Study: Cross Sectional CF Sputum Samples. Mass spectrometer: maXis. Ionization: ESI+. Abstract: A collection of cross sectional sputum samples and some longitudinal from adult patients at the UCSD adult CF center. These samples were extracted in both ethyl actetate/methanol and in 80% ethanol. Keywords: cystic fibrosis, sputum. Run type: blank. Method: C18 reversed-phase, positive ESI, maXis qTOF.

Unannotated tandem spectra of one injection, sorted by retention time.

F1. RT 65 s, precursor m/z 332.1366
270.019(12),261.010(12),172.856(10),171.093(15),163.032(7),150.920(6),150.034(24),149.033(100),130.033(15),123.045(16),122.028(11),118.035(12),107.050(18),104.999(89),100.898(13),77.000(15)

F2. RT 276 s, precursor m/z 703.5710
507.047(13),484.186(13),458.802(13),398.694(12),347.394(15),228.118(13),218.073(12),209.080(15),204.037(12),185.053(17),184.050(100),176.984(14),169.006(12),132.963(13),124.970(12),120.046(15),97.068(14),86.060(15)

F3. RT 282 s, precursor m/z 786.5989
786.602(13),712.093(12),643.226(12),522.878(11),490.748(12),486.867(11),485.307(11),484.269(11),337.254(10),337.093(12),336.211(12),330.057(12),262.103(12),200.089(10),185.052(11),184.049(100),137.047(10),101.040(13)

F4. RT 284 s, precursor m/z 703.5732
554.166(13),406.184(12),401.840(11),340.284(13),337.082(11),299.258(10),269.105(14),224.079(10),222.105(13),185.048(13),184.049(100),183.977(12),182.838(10),150.947(10),146.957(12),134.976(18),129.076(15),86.055(11)

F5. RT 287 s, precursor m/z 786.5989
786.598(22),725.559(16),685.935(14),661.366(13),603.529(13),560.864(13),431.177(14),383.994(17),339.279(13),335.165(13),265.099(14),249.110(14),184.051(100),146.979(13),129.030(18),124.967(13),119.979(13),86.060(28)

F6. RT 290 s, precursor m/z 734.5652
534.658(13),510.851(15),452.940(13),420.988(14),397.298(15),397.040(14),339.291(23),333.914(15),271.174(13),266.850(13),250.081(13),203.053(15),198.775(18),185.060(17),184.050(100),122.858(15),86.059(14),82.902(13)

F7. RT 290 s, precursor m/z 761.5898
761.593(14),421.192(6),369.237(6),298.296(5),268.874(6),233.148(6),226.937(5),187.064(7),185.052(11),184.050(100),166.034(6),161.013(6),152.026(7),142.912(6),140.045(5),138.024(6),131.098(5),86.059(12)

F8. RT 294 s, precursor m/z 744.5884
606.550(10),603.514(12),599.010(11),574.167(19),482.896(10),465.027(13),442.073(10),386.233(10),312.135(11),302.811(10),249.142(13),195.097(10),191.056(10),184.050(100),183.126(11),136.055(11),134.970(13),63.029(14)

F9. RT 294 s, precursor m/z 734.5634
732.552(22),636.809(11),622.031(13),620.871(14),611.029(13),527.004(10),515.322(10),443.776(11),356.067(11),325.980(13),231.043(12),217.178(13),211.124(12),192.959(11),184.051(100),169.009(13),161.866(11),129.072(11)

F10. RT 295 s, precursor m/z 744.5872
635.325(12),585.584(11),553.913(11),456.760(11),356.878(11),305.946(11),283.134(15),203.155(12),199.156(15),186.076(13),185.047(11),184.049(100),184.015(14),176.039(13),140.114(11),123.032(11),110.044(11),87.061(12)

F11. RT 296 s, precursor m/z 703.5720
627.004(6),339.275(7),279.250(7),264.264(7),249.245(8),231.077(8),199.162(6),185.052(13),184.089(9),184.050(100),180.924(6),178.092(7),139.850(6),124.970(7),109.063(8),86.062(9),84.005(7),81.031(8)

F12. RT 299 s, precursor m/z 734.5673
633.106(11),629.096(11),555.256(11),540.145(11),497.340(11),474.891(11),464.259(13),422.086(11),389.945(11),270.166(11),258.795(11),247.006(11),215.126(12),204.040(14),185.053(16),184.049(100),117.065(11),106.081(12)

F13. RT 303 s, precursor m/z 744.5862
744.576(11),714.354(9),602.548(9),592.270(8),490.928(9),394.165(9),273.108(11),194.981(9),185.053(9),184.081(8),184.050(100),177.204(9),136.043(9),134.974(17),129.025(9),107.015(11),104.077(10),86.058(8)

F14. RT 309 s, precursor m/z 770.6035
770.608(13),711.534(18),710.492(14),481.233(13),476.956(12),449.241(13),401.003(14),377.261(12),376.458(13),288.050(13),242.227(12),233.003(14),188.077(13),184.050(100),176.039(13),134.972(12),120.051(19),110.039(13)

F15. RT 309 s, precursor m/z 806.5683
633.302(18),603.521(19),568.858(21),546.908(21),480.305(18),464.260(17),455.911(17),328.156(19),298.203(21),257.109(18),228.115(17),201.103(17),187.121(16),184.049(100),146.956(16),139.063(21),86.059(18),80.909(24)

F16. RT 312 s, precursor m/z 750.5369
692.925(17),493.173(16),462.839(15),438.266(15),426.148(15),394.229(15),392.293(15),365.150(19),287.912(15),280.155(15),266.262(17),263.209(14),185.061(19),184.051(100),175.012(31),164.118(17),129.073(15),111.081(15)

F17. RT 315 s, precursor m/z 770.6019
709.526(8),579.021(9),570.044(11),566.362(9),565.544(7),538.512(8),496.892(9),329.154(10),319.129(9),256.813(9),242.134(8),184.050(100),157.949(7),146.962(9),142.086(9),134.972(7),111.083(8),86.068(9)

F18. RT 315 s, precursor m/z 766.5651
710.516(14),709.510(17),478.342(14),421.204(16),419.175(15),397.135(15),395.094(18),376.207(16),339.276(15),321.242(14),292.092(14),197.108(18),184.051(100),163.986(13),124.974(15),123.081(15),110.043(15),77.944(16)

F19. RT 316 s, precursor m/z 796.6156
796.621(12),737.528(10),457.823(10),457.210(11),396.874(13),395.062(11),384.095(12),341.307(10),339.278(25),329.042(11),262.058(12),199.156(11),185.055(10),184.049(100),149.105(10),146.957(10),138.022(10),134.971(13)

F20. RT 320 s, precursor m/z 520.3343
461.180(8),337.261(11),337.088(9),272.143(9),247.218(9),246.138(10),204.040(10),184.079(9),184.050(100),175.088(11),165.161(9),134.972(9),124.972(9),120.051(9),109.067(9),95.051(9),86.058(10),58.003(10)

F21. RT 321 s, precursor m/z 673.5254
583.190(7),509.293(7),450.915(8),427.067(7),401.067(8),381.252(7),314.969(8),264.248(7),242.178(8),226.096(8),219.095(8),186.062(14),185.138(8),184.049(100),167.984(8),134.971(12),124.965(7),86.062(11)

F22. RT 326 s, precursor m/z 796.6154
796.622(14),794.618(13),726.354(8),608.569(8),577.984(8),575.983(8),433.211(8),342.201(8),341.288(9),338.273(8),288.121(8),274.075(8),194.973(8),186.049(8),184.050(100),138.027(8),57.981(9),45.007(9)

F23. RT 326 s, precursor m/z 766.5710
708.501(9),621.213(8),577.511(8),418.032(8),361.263(9),353.136(8),342.296(8),338.083(11),262.010(8),256.068(8),229.050(11),215.115(9),199.083(10),188.137(10),185.051(13),184.051(100),135.092(9),86.056(12)

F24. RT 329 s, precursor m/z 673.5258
620.822(7),554.405(7),505.963(10),401.215(7),380.031(7),379.244(7),357.005(12),338.891(8),263.238(11),251.943(9),213.874(9),195.081(8),185.051(11),184.049(100),167.014(7),134.974(8),124.970(7),104.073(9)

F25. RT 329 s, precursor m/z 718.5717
708.395(11),697.348(9),591.245(9),575.498(10),559.241(12),452.297(9),423.902(11),389.157(10),376.952(11),373.152(10),364.235(10),362.204(9),352.878(11),340.283(9),339.283(15),184.050(100),176.044(10),121.068(13)

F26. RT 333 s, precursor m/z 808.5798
808.572(8),807.026(6),806.572(12),749.513(12),748.715(7),625.508(7),590.950(7),449.338(7),363.271(7),304.962(6),233.015(8),207.983(11),195.784(7),185.055(16),184.049(100),154.984(9),146.956(23),143.092(7)

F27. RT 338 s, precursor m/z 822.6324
822.624(11),819.542(8),698.484(9),676.838(8),481.237(8),421.486(9),341.204(8),336.061(8),311.149(8),273.098(8),271.209(8),186.050(9),184.084(14),184.051(100),170.029(9),165.039(9),146.954(13),86.055(8)

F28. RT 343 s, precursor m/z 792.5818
790.595(5),731.485(5),607.552(9),606.549(12),605.550(12),603.524(4),582.298(4),341.303(5),339.275(6),204.067(4),198.951(4),186.055(6),185.054(9),184.051(100),160.997(4),146.952(4),124.967(4),104.077(4)

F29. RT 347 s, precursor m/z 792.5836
792.580(8),789.606(5),780.560(5),730.500(8),655.489(5),606.542(6),605.541(13),604.533(6),603.517(5),339.278(12),274.082(5),194.146(4),186.056(6),185.053(13),184.051(100),158.019(5),146.954(5),96.058(4)

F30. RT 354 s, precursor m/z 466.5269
466.526(100),433.182(11),429.132(14),343.190(11),337.202(9),310.301(9),295.309(13),294.298(9),270.297(12),257.100(9),256.049(9),247.134(9),242.257(14),218.032(12),182.954(10),139.096(12),119.014(9),109.987(9)

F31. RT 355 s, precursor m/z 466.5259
466.525(100),464.285(11),435.211(12),376.168(9),349.171(10),346.228(11),338.123(9),295.301(14),294.305(11),288.816(13),286.301(14),285.178(15),239.133(12),217.169(13),197.968(10),195.153(13),139.047(11),134.979(10)

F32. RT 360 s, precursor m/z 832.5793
832.567(16),830.712(9),804.537(8),725.562(9),666.514(8),646.921(9),630.543(10),577.506(9),576.479(9),361.273(9),305.174(9),233.006(10),231.104(9),185.053(34),184.050(100),146.955(13),104.077(16),86.057(12)

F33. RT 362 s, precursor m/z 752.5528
668.496(9),666.481(11),614.561(13),611.536(10),609.516(9),573.478(8),390.298(12),390.263(8),361.260(24),339.280(16),313.264(9),307.283(13),185.052(20),184.051(100),163.984(9),146.954(24),109.071(12),107.054(11)

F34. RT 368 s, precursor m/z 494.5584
494.557(100),492.559(7),477.451(7),452.272(7),431.359(7),345.215(6),337.097(6),323.351(6),300.180(7),270.305(9),242.264(8),242.233(16),241.204(9),240.248(7),204.088(6),154.982(8),104.079(9),82.029(9)

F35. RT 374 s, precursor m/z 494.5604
494.558(100),491.431(7),489.757(5),435.017(7),349.354(5),324.317(5),320.377(6),320.312(7),263.009(6),242.235(6),218.084(6),201.167(6),184.055(8),164.016(5),162.028(7),161.103(6),136.050(7),109.063(6)

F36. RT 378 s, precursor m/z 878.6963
878.693(14),821.671(16),809.593(11),808.557(15),725.558(10),666.474(11),603.532(19),602.503(14),533.502(11),351.277(10),265.150(10),261.010(10),185.057(11),184.051(100),97.066(10),96.992(11),86.057(9),74.053(10)

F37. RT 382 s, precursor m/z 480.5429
480.543(100),478.480(11),469.439(9),464.508(8),464.478(8),441.274(9),341.289(9),336.359(8),311.222(11),310.301(11),292.208(13),242.262(9),228.223(9),205.114(12),195.097(11),166.041(10),133.052(10),95.051(10)

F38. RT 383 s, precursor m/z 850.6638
850.667(31),848.646(23),846.610(8),830.599(19),789.606(7),783.571(17),782.564(9),726.556(9),725.544(13),700.732(8),645.389(8),605.539(8),587.427(8),524.500(9),506.484(16),273.249(8),185.068(9),184.050(100)

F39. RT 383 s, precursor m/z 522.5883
522.590(100),512.707(8),507.526(7),503.405(6),481.498(6),339.274(15),326.271(7),273.243(8),270.293(7),270.260(7),265.911(7),256.246(8),207.078(7),184.053(19),135.087(7),104.073(9),99.081(7),90.973(7)

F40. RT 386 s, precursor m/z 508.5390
508.541(100),290.691(9),285.280(7),284.276(19),258.263(7),255.267(7),254.258(7),246.014(6),240.244(8),237.231(6),233.039(7),183.069(8),181.156(7),169.060(7),166.106(9),165.133(8),133.054(7),124.970(8)

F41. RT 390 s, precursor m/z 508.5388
508.541(100),438.232(7),421.903(7),401.740(9),378.153(7),369.272(7),336.225(7),284.279(15),282.305(7),256.247(24),243.268(9),236.225(8),233.136(10),142.907(8),133.054(9),112.973(10),93.034(8),88.038(8)

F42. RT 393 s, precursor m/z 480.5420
480.542(100),440.899(7),268.283(7),258.248(8),256.285(7),256.249(8),229.209(7),229.140(7),226.018(8),225.019(7),224.991(8),193.089(8),182.035(7),163.047(7),117.086(7),85.063(7),85.025(8),84.986(8)

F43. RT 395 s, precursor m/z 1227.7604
1210.739(6),1209.761(7),845.618(5),844.609(5),809.581(5),682.548(6),540.508(5),538.514(8),528.190(9),521.503(5),520.501(18),367.134(18),366.128(100),274.079(5),204.066(6),168.040(11),138.026(8),126.023(5)

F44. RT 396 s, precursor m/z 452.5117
452.512(100),450.506(12),341.267(8),340.309(8),334.089(8),312.185(9),286.281(8),282.272(9),270.301(10),258.099(8),228.250(9),228.217(10),201.184(11),200.182(11),173.050(10),121.068(12),118.063(9),111.049(9)

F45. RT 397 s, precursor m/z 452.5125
452.511(100),408.334(10),391.892(10),381.295(11),363.352(9),283.238(9),256.285(12),243.271(10),242.227(10),228.254(9),205.012(10),184.047(11),183.110(10),181.119(11),168.049(12),133.057(12),117.033(9),85.062(11)

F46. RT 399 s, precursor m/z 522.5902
522.591(100),520.577(5),448.332(5),428.898(6),381.306(5),380.310(5),380.275(6),339.280(8),320.121(6),298.330(5),294.047(5),283.245(5),270.302(5),270.256(5),268.278(5),260.151(5),184.059(5),95.053(6)

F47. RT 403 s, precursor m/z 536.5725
536.572(100),534.584(14),534.405(16),378.316(14),360.130(16),299.282(29),284.279(27),282.297(17),282.263(61),264.256(29),263.247(16),262.237(24),256.243(14),250.135(14),199.123(17),181.063(15),149.028(17),135.092(15)

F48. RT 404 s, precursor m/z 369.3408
324.315(40),310.018(33),300.270(33),283.101(34),173.105(33),172.151(34),163.065(36),161.109(37),147.090(100),135.088(34),133.074(39),131.060(36),123.086(35),109.069(60),105.035(79),95.049(34),91.018(65),79.013(34)

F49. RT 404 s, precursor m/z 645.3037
645.307(100),643.524(14),643.311(12),641.503(13),441.296(10),387.187(13),359.183(11),353.172(25),343.110(10),339.294(11),329.140(9),283.295(13),265.054(11),239.223(13),173.089(13),173.057(14),159.877(10),97.052(17)

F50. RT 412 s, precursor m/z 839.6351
839.639(21),836.613(34),835.593(13),831.607(13),808.580(13),786.155(15),782.747(15),782.560(14),768.488(13),536.295(15),441.379(14),407.290(17),371.353(13),285.212(14),271.203(16),233.155(13),184.052(100),79.042(15)

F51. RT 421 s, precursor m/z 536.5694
536.570(100),534.549(6),403.886(5),349.108(6),312.321(6),308.102(6),299.293(9),285.278(8),284.280(10),283.266(16),283.137(5),282.264(50),268.248(5),264.250(12),193.841(6),153.109(6),111.906(5),95.049(5)

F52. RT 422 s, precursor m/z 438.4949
438.497(100),436.066(10),435.676(7),423.390(9),365.438(7),336.356(7),330.157(6),310.144(6),295.302(8),291.244(6),270.295(7),254.166(8),243.274(8),242.239(6),228.001(7),215.234(6),202.105(6),184.045(6)

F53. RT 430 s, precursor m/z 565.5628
433.272(18),355.144(15),353.688(13),313.278(15),311.345(12),311.302(17),310.296(100),309.317(24),299.288(22),284.269(21),283.268(22),282.265(71),281.280(24),250.122(13),141.068(15),133.060(18),124.967(14),115.085(19)

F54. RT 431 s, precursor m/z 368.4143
368.414(100),366.826(9),284.283(9),281.090(8),256.247(12),226.227(9),206.181(7),197.063(8),176.126(8),161.121(10),161.105(7),160.093(8),132.056(10),121.066(7),114.098(7),109.064(7),102.058(10),95.010(11)

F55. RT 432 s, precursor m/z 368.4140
368.414(100),366.317(8),347.413(7),310.291(7),297.177(9),253.121(9),226.943(8),213.098(11),179.141(7),175.130(8),172.096(7),172.057(9),161.113(8),144.110(8),135.080(10),123.940(8),121.070(8),109.067(7)

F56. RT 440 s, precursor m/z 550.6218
550.623(100),548.594(8),509.540(6),471.367(6),383.401(6),377.384(5),363.160(7),327.245(5),308.098(5),298.331(6),292.187(6),285.286(6),264.248(6),255.216(5),251.029(8),240.257(6),158.104(6),137.108(6)

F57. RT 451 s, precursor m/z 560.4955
560.498(100),558.486(31),556.671(12),518.499(10),493.711(14),457.278(12),447.258(11),430.368(24),394.181(11),366.354(10),309.796(10),229.089(12),213.165(11),200.114(10),163.047(12),150.027(12),144.052(16),109.067(12)

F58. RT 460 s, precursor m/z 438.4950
438.498(100),422.299(14),392.073(12),351.184(11),337.173(11),270.016(10),243.237(11),242.260(17),231.969(12),227.179(15),219.075(10),214.235(11),214.206(10),209.057(12),177.141(11),162.992(11),156.994(12),146.986(15)

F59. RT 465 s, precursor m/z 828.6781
828.671(8),826.449(4),772.492(7),771.491(9),769.480(4),648.489(8),647.583(5),647.505(14),644.476(4),395.034(3),307.899(4),307.067(4),185.052(5),184.049(100),146.953(11),125.105(4),74.965(4),48.063(4)

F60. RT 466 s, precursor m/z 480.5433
480.543(100),477.525(7),474.744(11),440.098(13),414.192(10),330.945(8),310.869(10),284.276(9),270.306(9),258.866(12),256.247(10),249.026(8),236.114(9),229.221(8),210.249(9),165.087(10),91.015(9),86.060(14)
